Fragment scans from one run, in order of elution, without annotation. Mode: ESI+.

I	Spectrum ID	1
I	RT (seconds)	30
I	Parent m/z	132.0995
m/z | Int.
---: | ---:
86.0922 | 999
132.1012 | 506
86.0635 | 72
113.9623 | 70
115.0724 | 52
121.0253 | 52
102.9737 | 46
116.0300 | 42
//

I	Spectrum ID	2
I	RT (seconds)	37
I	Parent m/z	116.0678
m/z | Int.
---: | ---:
116.0669 | 999
75.0210 | 306
//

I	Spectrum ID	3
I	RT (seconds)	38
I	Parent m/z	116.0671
m/z | Int.
---: | ---:
116.0689 | 999
75.0173 | 292
97.0606 | 162
93.0327 | 138
89.0340 | 93
98.9820 | 85
94.0360 | 73
//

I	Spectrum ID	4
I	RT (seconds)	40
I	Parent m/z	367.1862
m/z | Int.
---: | ---:
367.1891 | 999
365.1024 | 234
160.0782 | 117
205.1993 | 88
151.1089 | 85
149.0651 | 82
203.0505 | 76
83.0442 | 67
223.1090 | 61
365.1496 | 61
//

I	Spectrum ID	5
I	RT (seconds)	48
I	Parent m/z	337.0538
m/z | Int.
---: | ---:
337.0528 | 999
335.1362 | 279
160.0594 | 105
116.0686 | 68
319.0462 | 60
87.0044 | 56
177.0496 | 54
263.0688 | 54
317.3219 | 54
203.0711 | 52
//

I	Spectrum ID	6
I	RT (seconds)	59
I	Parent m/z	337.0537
m/z | Int.
---: | ---:
337.0583 | 999
319.0375 | 52
301.0956 | 50
323.0847 | 50
231.0669 | 45
156.0353 | 40
171.0161 | 38
259.9746 | 37
204.0361 | 33
134.0939 | 32
//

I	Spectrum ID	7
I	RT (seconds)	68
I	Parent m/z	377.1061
m/z | Int.
---: | ---:
377.1080 | 999
333.1172 | 349
127.0359 | 140
291.1011 | 87
147.0405 | 78
310.0724 | 76
145.0510 | 63
177.0547 | 63
231.0697 | 57
183.0618 | 49
//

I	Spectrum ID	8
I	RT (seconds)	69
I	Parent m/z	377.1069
m/z | Int.
---: | ---:
377.1061 | 999
333.1151 | 450
127.0360 | 219
105.0274 | 202
291.0959 | 136
325.0204 | 136
335.1201 | 136
375.1176 | 136
151.0183 | 128
178.9991 | 128
//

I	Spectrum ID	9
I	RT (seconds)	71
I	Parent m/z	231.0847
m/z | Int.
---: | ---:
231.0851 | 999
137.0253 | 80
176.9972 | 71
116.9808 | 68
119.0505 | 68
97.0964 | 65
165.9629 | 54
215.0187 | 48
//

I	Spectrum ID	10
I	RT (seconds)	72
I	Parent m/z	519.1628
m/z | Int.
---: | ---:
188.0700 | 999
205.0965 | 826
206.1007 | 217
146.0596 | 155
143.0728 | 116
207.0679 | 101
118.0661 | 83
144.0788 | 83
189.0657 | 83
341.2256 | 68
//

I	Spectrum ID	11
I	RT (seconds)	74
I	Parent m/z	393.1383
m/z | Int.
---: | ---:
393.1415 | 999
391.1894 | 124
188.0623 | 113
195.1088 | 109
201.0082 | 105
215.0238 | 101
232.0961 | 101
278.0213 | 101
280.0048 | 101
279.0417 | 98
//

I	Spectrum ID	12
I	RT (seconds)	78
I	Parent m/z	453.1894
m/z | Int.
---: | ---:
453.1903 | 999
160.0745 | 293
161.0833 | 67
276.0883 | 61
202.0863 | 60
205.1312 | 55
160.1033 | 50
409.1915 | 43
154.0494 | 42
205.0972 | 42
//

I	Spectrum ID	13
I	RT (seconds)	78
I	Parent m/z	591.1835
m/z | Int.
---: | ---:
205.0956 | 999
188.0704 | 993
189.0731 | 193
177.0535 | 122
146.0572 | 116
589.2195 | 103
143.0705 | 85
159.0956 | 85
115.0467 | 83
379.0725 | 82
//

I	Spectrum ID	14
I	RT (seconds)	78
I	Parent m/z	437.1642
m/z | Int.
---: | ---:
437.1666 | 999
275.1163 | 196
273.0886 | 114
160.0754 | 104
257.1405 | 104
231.0493 | 99
405.1536 | 92
274.0965 | 87
307.1817 | 87
86.0939 | 85
//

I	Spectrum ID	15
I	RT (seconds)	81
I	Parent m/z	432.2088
m/z | Int.
---: | ---:
253.1296 | 999
254.1324 | 125
207.1220 | 121
235.1196 | 77
133.0833 | 74
103.0352 | 73
177.0485 | 49
147.0799 | 47
89.0573 | 46
131.0670 | 46
//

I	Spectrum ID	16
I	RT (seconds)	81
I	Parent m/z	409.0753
m/z | Int.
---: | ---:
409.0774 | 999
199.0365 | 262
233.0305 | 226
177.0560 | 168
105.0290 | 130
83.0465 | 106
235.0296 | 106
407.1780 | 102
275.1100 | 98
245.1041 | 96
//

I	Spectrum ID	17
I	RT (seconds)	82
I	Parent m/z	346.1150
m/z | Int.
---: | ---:
91.0494 | 999
311.0825 | 670
161.0172 | 207
327.2032 | 194
133.0934 | 164
120.0410 | 148
92.0525 | 139
147.0801 | 135
168.0124 | 135
282.1032 | 135
//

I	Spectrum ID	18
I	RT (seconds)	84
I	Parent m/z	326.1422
m/z | Int.
---: | ---:
236.0914 | 999
308.1125 | 799
85.0250 | 385
162.0533 | 368
223.1294 | 242
290.1015 | 230
109.0278 | 217
291.1057 | 217
145.0500 | 209
249.0620 | 192
//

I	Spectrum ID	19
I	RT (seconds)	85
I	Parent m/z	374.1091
m/z | Int.
---: | ---:
147.0424 | 999
214.0065 | 214
356.1938 | 214
268.0794 | 201
105.0299 | 184
177.0572 | 176
117.0295 | 171
165.1054 | 137
85.0204 | 133
116.0658 | 133
//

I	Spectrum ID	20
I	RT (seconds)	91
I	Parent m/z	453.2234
m/z | Int.
---: | ---:
453.2242 | 999
160.0756 | 328
178.0866 | 181
227.0960 | 150
206.0456 | 140
451.2256 | 83
127.0382 | 80
396.1324 | 64
337.0547 | 59
115.0535 | 57
//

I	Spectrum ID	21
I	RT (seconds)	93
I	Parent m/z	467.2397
m/z | Int.
---: | ---:
467.2395 | 999
160.0730 | 329
205.1359 | 70
169.1165 | 52
177.0494 | 47
219.1760 | 47
254.1217 | 43
163.0400 | 42
179.0829 | 35
268.0984 | 31
//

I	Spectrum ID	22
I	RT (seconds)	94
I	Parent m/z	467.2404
m/z | Int.
---: | ---:
467.2388 | 999
465.1964 | 180
160.0753 | 159
183.1007 | 144
127.0377 | 115
377.0923 | 90
251.1585 | 85
302.1064 | 85
148.9174 | 72
244.1565 | 72
//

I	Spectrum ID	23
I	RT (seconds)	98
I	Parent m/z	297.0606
m/z | Int.
---: | ---:
105.0310 | 999
133.0546 | 163
177.0564 | 137
261.1891 | 122
173.0246 | 118
86.0912 | 114
221.1220 | 106
165.0687 | 103
251.0504 | 103
103.0729 | 99
//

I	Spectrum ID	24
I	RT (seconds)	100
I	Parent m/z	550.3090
m/z | Int.
---: | ---:
371.2305 | 999
550.3085 | 539
372.2318 | 178
133.0828 | 121
89.0572 | 98
283.1771 | 70
177.1130 | 67
207.0666 | 60
373.2354 | 37
393.2104 | 23
//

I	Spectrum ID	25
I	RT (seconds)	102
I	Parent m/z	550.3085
m/z | Int.
---: | ---:
207.0654 | 999
371.2270 | 691
550.3146 | 607
177.0536 | 424
89.0586 | 344
133.0831 | 288
175.0354 | 224
548.2907 | 220
548.2405 | 216
85.0253 | 196
//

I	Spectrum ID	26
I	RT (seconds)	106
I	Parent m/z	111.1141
m/z | Int.
---: | ---:
111.1142 | 999
87.0019 | 239
83.0809 | 169
96.0067 | 73
88.0009 | 64
//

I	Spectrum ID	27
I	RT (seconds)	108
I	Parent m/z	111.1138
m/z | Int.
---: | ---:
111.1134 | 999
83.0802 | 221
87.0000 | 159
106.9630 | 74
95.0770 | 55
//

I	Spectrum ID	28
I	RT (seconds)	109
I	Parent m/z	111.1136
m/z | Int.
---: | ---:
111.1149 | 999
87.0023 | 131
91.0235 | 131
99.0080 | 116
99.9446 | 81
95.0814 | 66
//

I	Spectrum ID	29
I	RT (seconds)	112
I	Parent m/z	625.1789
m/z | Int.
---: | ---:
625.1822 | 999
303.0525 | 905
607.1613 | 733
608.1727 | 549
487.1240 | 515
409.0913 | 491
325.0721 | 379
355.0882 | 338
589.1691 | 324
469.1128 | 285
//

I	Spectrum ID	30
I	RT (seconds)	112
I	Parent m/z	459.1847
m/z | Int.
---: | ---:
459.1833 | 999
457.1685 | 263
289.0508 | 214
415.1966 | 162
413.1836 | 125
457.2500 | 99
261.1340 | 91
207.0668 | 81
282.1644 | 81
396.1752 | 77
//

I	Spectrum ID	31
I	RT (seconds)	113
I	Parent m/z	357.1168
m/z | Int.
---: | ---:
357.1183 | 999
341.2159 | 145
314.1239 | 107
147.0411 | 89
87.0386 | 81
103.0344 | 79
339.1104 | 77
119.0717 | 75
278.0646 | 65
167.1060 | 63
//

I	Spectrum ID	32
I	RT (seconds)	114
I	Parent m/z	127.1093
m/z | Int.
---: | ---:
127.1094 | 999
109.0974 | 809
99.8684 | 85
109.0584 | 85
97.0239 | 37
//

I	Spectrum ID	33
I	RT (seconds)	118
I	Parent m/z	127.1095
m/z | Int.
---: | ---:
127.1089 | 999
109.0984 | 679
84.9558 | 46
110.0998 | 40
//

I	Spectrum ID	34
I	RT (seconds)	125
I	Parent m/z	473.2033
m/z | Int.
---: | ---:
225.1475 | 999
473.2052 | 939
207.1374 | 916
459.2737 | 725
471.2044 | 363
121.0983 | 280
226.1502 | 277
147.0392 | 235
207.0651 | 235
139.1128 | 210
//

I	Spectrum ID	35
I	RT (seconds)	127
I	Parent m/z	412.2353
m/z | Int.
---: | ---:
188.0896 | 999
410.1058 | 344
307.1341 | 285
85.0209 | 200
128.0690 | 191
385.7597 | 157
237.0894 | 153
149.0951 | 149
393.1302 | 149
299.1222 | 140
//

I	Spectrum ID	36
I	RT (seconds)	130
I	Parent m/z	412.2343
m/z | Int.
---: | ---:
188.0919 | 999
412.2369 | 505
128.0688 | 269
189.0958 | 110
142.0829 | 101
237.0179 | 72
393.1269 | 72
266.1107 | 46
131.0812 | 44
349.1455 | 42
//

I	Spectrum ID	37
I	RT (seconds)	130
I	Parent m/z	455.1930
m/z | Int.
---: | ---:
189.1271 | 999
207.1402 | 348
455.1909 | 125
123.1115 | 110
147.1119 | 92
127.0361 | 86
190.1320 | 78
327.0941 | 75
274.1411 | 72
155.1435 | 66
//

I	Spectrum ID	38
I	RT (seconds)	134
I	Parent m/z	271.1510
m/z | Int.
---: | ---:
271.1516 | 999
183.0748 | 72
121.1021 | 62
247.0868 | 50
177.0441 | 49
117.0661 | 43
196.1012 | 35
249.1216 | 33
247.0329 | 31
132.9564 | 30
//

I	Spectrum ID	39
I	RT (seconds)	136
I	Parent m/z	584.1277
m/z | Int.
---: | ---:
584.1315 | 999
353.1041 | 877
581.1716 | 734
455.0956 | 523
313.0729 | 476
433.1241 | 476
458.0842 | 449
354.1129 | 347
387.0381 | 347
405.0539 | 326
//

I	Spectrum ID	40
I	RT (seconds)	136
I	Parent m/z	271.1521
m/z | Int.
---: | ---:
271.1523 | 999
229.0747 | 33
247.0871 | 25
102.0505 | 20
181.0651 | 19
214.0374 | 18
255.0148 | 18
243.0868 | 18
93.0623 | 17
235.1374 | 17
//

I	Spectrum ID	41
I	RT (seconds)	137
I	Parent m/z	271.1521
m/z | Int.
---: | ---:
271.1518 | 999
252.1020 | 48
131.0460 | 21
247.0789 | 20
230.0366 | 18
198.0948 | 17
213.9800 | 15
267.0155 | 13
117.0885 | 12
176.9786 | 12
//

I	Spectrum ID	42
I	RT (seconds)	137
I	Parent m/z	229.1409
m/z | Int.
---: | ---:
229.1409 | 999
163.9402 | 162
204.9663 | 121
177.0084 | 100
119.0702 | 85
227.1277 | 80
127.0390 | 74
135.1155 | 74
124.1192 | 71
145.0926 | 68
//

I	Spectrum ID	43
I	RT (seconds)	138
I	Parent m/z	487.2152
m/z | Int.
---: | ---:
487.2153 | 999
121.0948 | 112
311.1527 | 68
123.0762 | 61
485.1365 | 61
127.0334 | 59
485.1877 | 56
209.1746 | 53
325.1443 | 53
97.0946 | 52
//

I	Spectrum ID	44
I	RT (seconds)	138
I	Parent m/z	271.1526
m/z | Int.
---: | ---:
271.1522 | 999
247.0841 | 24
252.0854 | 20
189.0691 | 19
252.2461 | 14
122.1009 | 13
139.0303 | 13
193.1173 | 13
210.9652 | 13
217.0716 | 13
//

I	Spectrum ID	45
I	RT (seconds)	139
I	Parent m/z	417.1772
m/z | Int.
---: | ---:
145.0447 | 999
127.0356 | 791
85.0240 | 633
149.0940 | 594
159.0298 | 527
105.0158 | 397
231.0536 | 381
97.0261 | 354
177.0534 | 354
153.0517 | 338
//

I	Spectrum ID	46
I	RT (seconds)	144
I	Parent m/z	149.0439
m/z | Int.
---: | ---:
149.0421 | 999
133.0125 | 393
91.0543 | 69
75.0232 | 52
105.0306 | 52
93.0321 | 45
84.9571 | 41
93.0673 | 38
115.0003 | 29
112.0141 | 28
//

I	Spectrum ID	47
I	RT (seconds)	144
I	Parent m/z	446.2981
m/z | Int.
---: | ---:
197.1180 | 999
429.2728 | 613
446.2997 | 599
177.1115 | 297
103.0800 | 278
149.0864 | 254
161.0958 | 240
265.1686 | 226
311.1503 | 226
133.0803 | 203
//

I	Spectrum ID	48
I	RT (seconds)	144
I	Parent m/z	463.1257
m/z | Int.
---: | ---:
463.1275 | 999
343.0829 | 588
285.1719 | 228
367.0854 | 197
427.0986 | 172
445.1099 | 155
313.0689 | 147
311.1540 | 138
446.1208 | 113
344.0920 | 106
//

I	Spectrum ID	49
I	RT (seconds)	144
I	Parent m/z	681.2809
m/z | Int.
---: | ---:
301.1200 | 999
337.1411 | 986
319.1308 | 730
259.1084 | 650
338.1468 | 204
345.1484 | 199
140.0657 | 171
172.0356 | 134
231.1138 | 128
302.1197 | 126
//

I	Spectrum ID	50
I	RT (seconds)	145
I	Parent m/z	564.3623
m/z | Int.
---: | ---:
564.3630 | 999
177.0538 | 866
547.3364 | 667
548.3377 | 192
433.1146 | 164
145.0280 | 122
313.0747 | 98
177.1219 | 87
133.0821 | 82
562.2332 | 60
//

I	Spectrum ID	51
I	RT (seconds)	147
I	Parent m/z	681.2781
m/z | Int.
---: | ---:
337.1406 | 999
319.1304 | 647
338.1480 | 491
301.1219 | 440
207.0665 | 280
121.1004 | 260
478.1097 | 236
252.0498 | 224
175.1484 | 204
320.1364 | 200
//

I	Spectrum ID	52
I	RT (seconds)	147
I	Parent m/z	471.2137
m/z | Int.
---: | ---:
471.2154 | 999
160.0758 | 134
225.1557 | 106
426.1532 | 71
223.1294 | 51
455.3418 | 40
289.1293 | 36
213.0350 | 34
231.0553 | 32
209.1508 | 30
//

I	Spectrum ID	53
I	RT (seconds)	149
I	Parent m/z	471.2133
m/z | Int.
---: | ---:
145.0464 | 999
133.0952 | 791
469.2489 | 767
426.1422 | 743
160.0750 | 682
207.1371 | 609
225.1481 | 585
469.2034 | 536
209.0844 | 511
208.0409 | 487
//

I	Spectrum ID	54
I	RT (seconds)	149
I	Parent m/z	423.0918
m/z | Int.
---: | ---:
423.0934 | 999
379.1010 | 220
271.0418 | 68
421.2350 | 47
227.0490 | 45
83.0481 | 39
138.0591 | 34
183.1391 | 34
155.0694 | 28
243.1476 | 28
//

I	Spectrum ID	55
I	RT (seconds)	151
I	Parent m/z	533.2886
m/z | Int.
---: | ---:
533.2878 | 999
160.0741 | 187
207.0656 | 96
530.2106 | 94
133.0800 | 83
245.1326 | 74
265.1601 | 71
295.0782 | 65
119.0827 | 59
163.1452 | 58
//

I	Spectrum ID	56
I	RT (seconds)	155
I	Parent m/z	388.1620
m/z | Int.
---: | ---:
388.1672 | 999
249.0586 | 991
231.0509 | 966
97.0263 | 793
127.0363 | 764
145.0455 | 689
105.0143 | 541
87.0049 | 363
159.0278 | 343
205.0471 | 277
//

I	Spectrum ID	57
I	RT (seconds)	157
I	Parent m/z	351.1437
m/z | Int.
---: | ---:
247.1321 | 999
265.1426 | 289
271.0594 | 239
126.9969 | 233
248.1396 | 162
341.0686 | 159
127.0408 | 141
105.0667 | 121
237.0352 | 115
133.0646 | 106
//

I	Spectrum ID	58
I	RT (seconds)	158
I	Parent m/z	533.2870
m/z | Int.
---: | ---:
533.2870 | 999
517.3194 | 72
160.0720 | 51
207.0651 | 48
121.0983 | 41
355.1186 | 34
146.0582 | 30
531.2643 | 29
253.1800 | 28
303.2310 | 26
//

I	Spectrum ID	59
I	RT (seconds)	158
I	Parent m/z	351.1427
m/z | Int.
---: | ---:
351.1439 | 999
247.1299 | 831
265.1432 | 212
126.9972 | 189
248.1399 | 158
341.0740 | 111
271.0639 | 78
125.0944 | 69
153.0640 | 59
261.0721 | 57
//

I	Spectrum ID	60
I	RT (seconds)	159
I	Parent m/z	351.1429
m/z | Int.
---: | ---:
351.1456 | 999
247.1340 | 702
126.9971 | 392
271.0604 | 221
327.0735 | 152
265.1420 | 126
137.0924 | 104
191.0625 | 101
132.9640 | 98
341.0741 | 98
//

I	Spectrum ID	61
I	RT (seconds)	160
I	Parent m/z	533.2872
m/z | Int.
---: | ---:
533.2875 | 999
517.3214 | 770
103.0719 | 244
518.3338 | 181
147.0995 | 138
531.2407 | 128
89.0561 | 122
207.0655 | 120
213.0575 | 114
133.0871 | 112
//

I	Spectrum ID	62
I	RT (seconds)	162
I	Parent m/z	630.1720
m/z | Int.
---: | ---:
303.0867 | 999
465.1382 | 308
476.1160 | 270
630.1740 | 191
449.1500 | 153
304.0944 | 126
85.0248 | 113
129.0510 | 105
177.0541 | 99
147.0638 | 88
//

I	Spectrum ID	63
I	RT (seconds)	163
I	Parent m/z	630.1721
m/z | Int.
---: | ---:
303.0872 | 999
476.1173 | 225
465.1429 | 220
304.0890 | 206
153.0154 | 203
627.3617 | 195
449.1477 | 191
85.0232 | 119
630.1715 | 112
147.0626 | 102
//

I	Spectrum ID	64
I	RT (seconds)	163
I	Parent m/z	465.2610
m/z | Int.
---: | ---:
465.2618 | 999
303.0868 | 231
160.0730 | 140
420.2030 | 60
161.0782 | 54
301.0710 | 53
177.0552 | 50
153.0156 | 39
304.0871 | 38
165.1278 | 28
//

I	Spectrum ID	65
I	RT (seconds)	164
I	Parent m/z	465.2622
m/z | Int.
---: | ---:
465.2603 | 999
303.0889 | 619
160.0755 | 233
177.0551 | 168
304.0901 | 117
420.2036 | 86
153.0148 | 79
463.1326 | 60
121.0995 | 57
301.0776 | 55
//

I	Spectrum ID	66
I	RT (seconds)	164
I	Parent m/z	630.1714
m/z | Int.
---: | ---:
303.0887 | 999
449.1484 | 233
304.0895 | 220
476.1147 | 185
627.3618 | 180
177.0533 | 151
153.0159 | 144
630.1719 | 142
301.0753 | 105
331.0995 | 105
//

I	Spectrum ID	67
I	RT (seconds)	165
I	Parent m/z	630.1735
m/z | Int.
---: | ---:
303.0880 | 999
465.1411 | 369
449.1475 | 294
476.1168 | 291
627.3581 | 204
304.0921 | 202
630.1751 | 193
153.0161 | 148
431.1319 | 126
147.0637 | 122
//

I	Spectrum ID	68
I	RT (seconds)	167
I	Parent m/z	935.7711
m/z | Int.
---: | ---:
303.0862 | 999
301.0713 | 547
667.1564 | 388
630.1785 | 375
395.0711 | 370
377.0625 | 327
359.0476 | 291
153.0165 | 237
609.1813 | 197
685.1680 | 166
//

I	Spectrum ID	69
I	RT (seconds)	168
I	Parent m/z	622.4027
m/z | Int.
---: | ---:
622.4074 | 999
317.0680 | 475
321.2444 | 405
605.3795 | 375
305.2530 | 264
341.2699 | 256
89.0565 | 238
606.3853 | 227
109.0991 | 193
137.0550 | 182
//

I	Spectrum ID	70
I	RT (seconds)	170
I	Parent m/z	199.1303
m/z | Int.
---: | ---:
199.1287 | 999
84.0503 | 87
129.0659 | 77
158.0019 | 72
181.1382 | 69
123.0764 | 56
127.0701 | 53
144.0582 | 45
156.1360 | 45
//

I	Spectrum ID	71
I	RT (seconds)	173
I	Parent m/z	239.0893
m/z | Int.
---: | ---:
239.0883 | 999
134.0285 | 69
127.1062 | 61
175.1124 | 52
204.9405 | 47
//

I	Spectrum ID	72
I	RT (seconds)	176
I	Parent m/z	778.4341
m/z | Int.
---: | ---:
778.4323 | 999
207.0661 | 169
761.3824 | 123
480.2416 | 117
690.3675 | 117
237.1334 | 110
145.0266 | 99
775.4282 | 89
750.4449 | 87
118.0367 | 84
//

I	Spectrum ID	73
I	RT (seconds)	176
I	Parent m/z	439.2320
m/z | Int.
---: | ---:
153.1283 | 999
189.1461 | 618
179.0528 | 597
414.2408 | 525
107.0817 | 433
85.0233 | 422
437.2334 | 402
215.1408 | 350
177.1127 | 330
81.0658 | 319
//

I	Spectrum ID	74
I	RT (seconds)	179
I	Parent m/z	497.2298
m/z | Int.
---: | ---:
497.2291 | 999
127.0370 | 116
131.0441 | 112
160.0723 | 109
299.2664 | 109
107.0836 | 92
263.2451 | 82
175.1322 | 76
253.1132 | 73
495.1788 | 70
//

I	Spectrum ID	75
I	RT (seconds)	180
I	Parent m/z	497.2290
m/z | Int.
---: | ---:
497.2341 | 999
495.1861 | 335
166.0529 | 162
409.1531 | 138
151.1366 | 134
222.1174 | 130
315.1296 | 130
355.1339 | 126
233.0420 | 118
240.0700 | 118
//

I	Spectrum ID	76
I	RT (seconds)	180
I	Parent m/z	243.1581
m/z | Int.
---: | ---:
243.1575 | 999
167.0009 | 131
175.0385 | 126
154.0930 | 110
177.0553 | 93
198.0987 | 93
143.0759 | 84
91.0171 | 76
190.0456 | 76
119.0829 | 55
//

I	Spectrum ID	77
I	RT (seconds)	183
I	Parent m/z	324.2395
m/z | Int.
---: | ---:
309.2267 | 999
117.0876 | 509
175.1306 | 280
176.0432 | 241
115.0701 | 214
193.1448 | 198
89.0569 | 187
118.0910 | 187
103.0706 | 167
133.0800 | 159
//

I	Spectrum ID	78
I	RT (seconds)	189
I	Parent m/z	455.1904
m/z | Int.
---: | ---:
455.1942 | 999
369.1539 | 511
453.2042 | 237
293.1720 | 217
209.1398 | 154
260.1359 | 134
232.0502 | 117
124.1155 | 114
283.1176 | 114
313.1922 | 110
//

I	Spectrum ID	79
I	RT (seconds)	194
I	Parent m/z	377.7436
m/z | Int.
---: | ---:
89.0566 | 999
133.0827 | 921
103.0700 | 550
375.2398 | 450
147.0995 | 423
124.0776 | 252
221.1358 | 246
367.2426 | 233
155.1032 | 217
145.0515 | 197
//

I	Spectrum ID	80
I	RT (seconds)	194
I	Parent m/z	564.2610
m/z | Int.
---: | ---:
308.0927 | 999
179.0454 | 270
177.0528 | 265
239.1663 | 219
193.1222 | 176
546.2481 | 151
309.0937 | 114
117.0295 | 103
561.3068 | 81
130.0460 | 78
//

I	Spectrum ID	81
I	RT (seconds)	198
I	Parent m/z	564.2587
m/z | Int.
---: | ---:
308.0910 | 999
177.0531 | 486
255.0658 | 414
179.0506 | 334
546.2480 | 169
309.1080 | 167
175.0458 | 164
193.1162 | 157
562.2455 | 150
544.1824 | 140
//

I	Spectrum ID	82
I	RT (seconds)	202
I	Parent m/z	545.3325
m/z | Int.
---: | ---:
545.3357 | 999
543.3119 | 750
543.2592 | 218
235.1622 | 132
351.1632 | 110
157.0989 | 108
529.2003 | 108
366.2821 | 102
543.2219 | 91
220.0285 | 82
//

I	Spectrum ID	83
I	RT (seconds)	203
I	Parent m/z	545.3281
m/z | Int.
---: | ---:
545.3328 | 999
543.3140 | 487
121.1009 | 145
365.2704 | 145
127.0355 | 102
147.1078 | 91
232.1113 | 74
469.1695 | 74
95.0114 | 71
95.0463 | 69
//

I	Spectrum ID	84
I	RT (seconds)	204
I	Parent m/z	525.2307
m/z | Int.
---: | ---:
525.2352 | 999
523.2180 | 140
523.3075 | 95
307.2621 | 92
361.0923 | 74
289.2532 | 73
325.2759 | 67
507.2234 | 67
481.2547 | 66
147.1179 | 62
//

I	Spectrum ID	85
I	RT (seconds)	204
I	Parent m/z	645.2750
m/z | Int.
---: | ---:
645.2736 | 999
483.2224 | 158
281.1726 | 99
643.2976 | 85
365.1046 | 66
177.0528 | 64
282.1846 | 51
643.2521 | 44
121.0969 | 37
221.1152 | 37
//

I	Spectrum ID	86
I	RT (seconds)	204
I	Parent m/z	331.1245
m/z | Int.
---: | ---:
331.1221 | 999
250.1001 | 318
161.1307 | 130
119.0831 | 100
296.1161 | 91
297.0483 | 91
299.1007 | 91
207.0161 | 89
83.0801 | 86
149.0244 | 86
//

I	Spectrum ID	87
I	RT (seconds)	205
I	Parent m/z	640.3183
m/z | Int.
---: | ---:
281.1755 | 999
331.0835 | 398
207.0650 | 269
282.1772 | 266
316.0561 | 201
637.3257 | 134
219.1052 | 108
91.0493 | 88
638.1791 | 88
293.1425 | 85
//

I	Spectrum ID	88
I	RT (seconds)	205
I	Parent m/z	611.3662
m/z | Int.
---: | ---:
327.2879 | 999
309.2780 | 799
291.2677 | 703
273.2583 | 451
207.0635 | 396
95.0804 | 392
121.0994 | 392
557.3251 | 376
153.1276 | 368
307.2661 | 336
//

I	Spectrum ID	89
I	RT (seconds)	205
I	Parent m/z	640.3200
m/z | Int.
---: | ---:
281.1732 | 999
331.0827 | 715
207.0633 | 547
316.0614 | 337
637.1813 | 263
483.2137 | 231
637.3048 | 214
282.1858 | 179
149.0938 | 175
305.2437 | 165
//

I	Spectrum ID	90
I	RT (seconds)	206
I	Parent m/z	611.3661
m/z | Int.
---: | ---:
327.2898 | 999
291.2680 | 518
309.2799 | 489
328.2929 | 437
307.2625 | 406
289.2510 | 325
609.2864 | 260
345.3045 | 231
292.2691 | 225
325.2735 | 191
//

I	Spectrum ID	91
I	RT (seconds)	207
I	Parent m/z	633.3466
m/z | Int.
---: | ---:
633.3501 | 999
631.3111 | 654
631.3239 | 639
331.0816 | 308
587.3450 | 308
589.3719 | 290
366.2675 | 275
383.2690 | 245
630.3255 | 212
287.0377 | 178
//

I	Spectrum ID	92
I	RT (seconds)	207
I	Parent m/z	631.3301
m/z | Int.
---: | ---:
631.3325 | 999
365.2749 | 245
289.0536 | 136
587.3428 | 131
629.3267 | 129
85.0257 | 118
245.0648 | 116
327.2886 | 113
433.1285 | 106
217.0794 | 102
//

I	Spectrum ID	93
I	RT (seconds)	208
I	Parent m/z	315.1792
m/z | Int.
---: | ---:
315.1772 | 999
297.1878 | 63
269.1430 | 52
299.1509 | 50
183.0431 | 41
115.0513 | 37
154.9822 | 37
195.0991 | 37
196.1268 | 35
134.0533 | 33
//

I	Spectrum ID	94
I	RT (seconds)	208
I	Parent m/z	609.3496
m/z | Int.
---: | ---:
307.2641 | 999
289.2530 | 830
325.2711 | 682
123.1120 | 462
607.2842 | 296
308.2668 | 273
111.1096 | 225
607.1985 | 181
291.2692 | 169
303.0910 | 169
//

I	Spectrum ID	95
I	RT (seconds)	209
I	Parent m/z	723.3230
m/z | Int.
---: | ---:
207.0671 | 999
566.2518 | 577
567.2584 | 441
175.0384 | 405
534.2288 | 270
535.2205 | 119
720.4204 | 115
208.0654 | 98
348.1659 | 90
147.0588 | 84
//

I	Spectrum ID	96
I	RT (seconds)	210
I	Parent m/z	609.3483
m/z | Int.
---: | ---:
307.2657 | 999
325.2805 | 424
287.2345 | 417
308.2672 | 291
607.2661 | 267
123.1168 | 236
301.0785 | 229
327.2871 | 222
139.1107 | 215
289.2508 | 198
//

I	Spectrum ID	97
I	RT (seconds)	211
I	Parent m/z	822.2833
m/z | Int.
---: | ---:
497.1473 | 999
153.0155 | 610
85.0237 | 257
179.0328 | 237
451.1371 | 210
498.1744 | 201
196.0678 | 174
499.1582 | 168
498.1384 | 166
125.0564 | 155
//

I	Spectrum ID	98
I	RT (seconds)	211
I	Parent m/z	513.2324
m/z | Int.
---: | ---:
513.2359 | 999
511.2126 | 148
468.1995 | 126
199.0419 | 118
421.1389 | 118
467.2296 | 104
195.0675 | 96
197.0847 | 96
254.0244 | 96
408.8235 | 96
//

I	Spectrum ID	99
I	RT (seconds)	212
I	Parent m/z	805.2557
m/z | Int.
---: | ---:
497.1445 | 999
195.0626 | 638
153.0166 | 489
153.0548 | 489
498.1475 | 450
521.1490 | 257
149.0551 | 253
479.1360 | 242
625.1915 | 197
179.0333 | 182
//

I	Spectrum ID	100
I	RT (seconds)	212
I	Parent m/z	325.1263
m/z | Int.
---: | ---:
325.1253 | 999
315.1518 | 114
227.0952 | 111
107.0789 | 108
281.1129 | 99
322.9843 | 93
163.1104 | 90
305.1380 | 90
215.0325 | 84
300.1456 | 84
//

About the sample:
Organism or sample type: Citrus sinensis
MS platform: maXis 4G
Material: leaf
Extract: ethanol (100%)
Data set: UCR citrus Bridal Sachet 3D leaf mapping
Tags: citrus, orange, HLB, greening, leaf
